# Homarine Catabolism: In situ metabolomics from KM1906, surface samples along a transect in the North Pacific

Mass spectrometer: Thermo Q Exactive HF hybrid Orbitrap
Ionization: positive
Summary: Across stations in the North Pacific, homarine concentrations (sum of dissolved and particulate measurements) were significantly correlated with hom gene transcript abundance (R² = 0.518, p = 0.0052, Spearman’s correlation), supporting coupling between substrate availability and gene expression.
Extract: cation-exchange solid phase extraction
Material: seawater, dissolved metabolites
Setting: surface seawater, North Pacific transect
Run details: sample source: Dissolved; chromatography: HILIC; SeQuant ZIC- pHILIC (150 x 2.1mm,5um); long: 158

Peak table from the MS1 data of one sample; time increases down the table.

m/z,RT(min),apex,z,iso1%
200.975,13.11,1.8e4,-,-
129.957,13.11,1.7e4,-,-
211.097,13.11,1.6e4,-,-
116.082,13.11,1.6e4,-,-
143.107,13.11,1.6e4,-,-
340.348,13.11,1.5e4,-,-
124.041,13.13,2.4e4,-,-
300.928,13.13,1.7e4,-,-
178.993,13.14,3.3e4,-,-
296.918,13.14,2.1e4,-,-
165.068,13.14,2.0e4,-,-
314.886,13.14,1.9e4,-,-
416.847,13.14,1.8e4,-,-
298.909,13.14,1.7e4,-,-
125.082,13.14,1.7e4,-,-
354.994,13.14,1.6e4,-,-
179.011,13.14,1.6e4,-,-
422.870,13.16,4.0e4,-,-
106.972,13.16,2.3e4,-,-
228.105,13.16,1.5e4,-,-
121.076,13.17,1.6e4,-,-
97.065,13.19,1.9e4,-,-
140.107,13.19,1.7e4,-,-
186.944,13.20,3.8e4,-,-
479.864,13.20,2.5e4,-,-
334.945,13.20,1.5e4,-,-
120.973,13.22,3.8e4,-,-
124.041,13.22,2.8e4,-,-
452.881,13.22,2.7e4,-,-
290.991,13.22,1.6e4,-,-
399.028,13.22,1.5e4,-,-
141.051,13.23,5.7e4,-,-
399.891,13.23,5.3e4,-,-
274.894,13.23,2.8e4,-,-
334.090,13.23,2.2e4,-,-
284.295,13.23,1.6e4,-,-
175.054,13.23,1.4e4,-,-
191.988,13.25,6.1e4,-,-
77.039,13.25,3.1e4,-,-
556.843,13.25,1.7e4,-,-
258.916,13.25,1.6e4,-,-
212.212,13.27,1.7e4,-,-
213.970,13.28,1.9e4,-,-
360.181,13.28,1.8e4,-,-
227.201,13.28,1.5e4,-,-
198.965,13.30,1.5e4,-,-
315.921,13.33,3.7e4,-,-
178.123,13.33,1.6e4,-,-
380.858,13.34,1.7e4,-,-
230.175,13.34,1.7e4,-,-
411.056,13.36,1.6e4,-,-
353.936,13.36,1.5e4,-,-
358.201,13.38,1.6e4,-,-
143.011,13.38,1.5e4,-,-
315.301,13.38,1.5e4,-,-
457.880,13.39,2.3e4,-,-
375.938,13.41,1.8e4,-,-
358.877,13.42,1.6e4,-,-
260.981,13.44,2.4e4,-,-
202.933,13.45,1.9e4,-,-
244.947,13.45,1.7e4,-,-
99.067,13.45,1.6e4,-,-
124.041,13.47,2.2e4,-,-
142.061,13.48,4.9e4,-,-
502.881,13.48,1.7e4,-,-
200.982,13.50,4.9e4,-,-
402.884,13.50,3.3e4,-,-
321.914,13.50,2.2e4,-,-
172.097,13.50,1.6e4,-,-
381.880,13.50,1.5e4,-,-
218.009,13.52,1.9e4,-,-
268.947,13.52,1.8e4,-,-
323.910,13.52,1.6e4,-,-
354.994,13.52,1.6e4,-,-
222.964,13.55,4.0e4,-,-
416.848,13.55,1.8e4,-,-
184.920,13.55,1.4e4,-,-
162.918,13.61,2.9e4,-,-
475.894,13.61,2.7e4,-,-
193.924,13.61,2.5e4,-,-
198.149,13.61,1.8e4,-,-
202.180,13.61,1.5e4,-,-
142.948,13.63,3.1e4,-,-
111.039,13.63,1.6e4,-,-
398.913,13.64,2.0e4,-,-
111.067,13.66,6.0e4,-,-
304.900,13.66,3.0e4,-,-
184.900,13.66,2.9e4,-,-
124.041,13.66,2.5e4,-,-
216.890,13.66,2.2e4,-,-
125.082,13.66,1.8e4,-,-
99.067,13.67,1.6e4,-,-
322.910,13.69,6.7e4,-,-
382.877,13.70,6.2e4,1,23
369.135,13.70,1.7e4,-,-
322.867,13.70,1.7e4,-,-
299.943,13.72,1.7e4,-,-
227.261,13.72,1.7e4,-,-
220.925,13.74,3.2e4,-,-
77.039,13.74,3.1e4,-,-
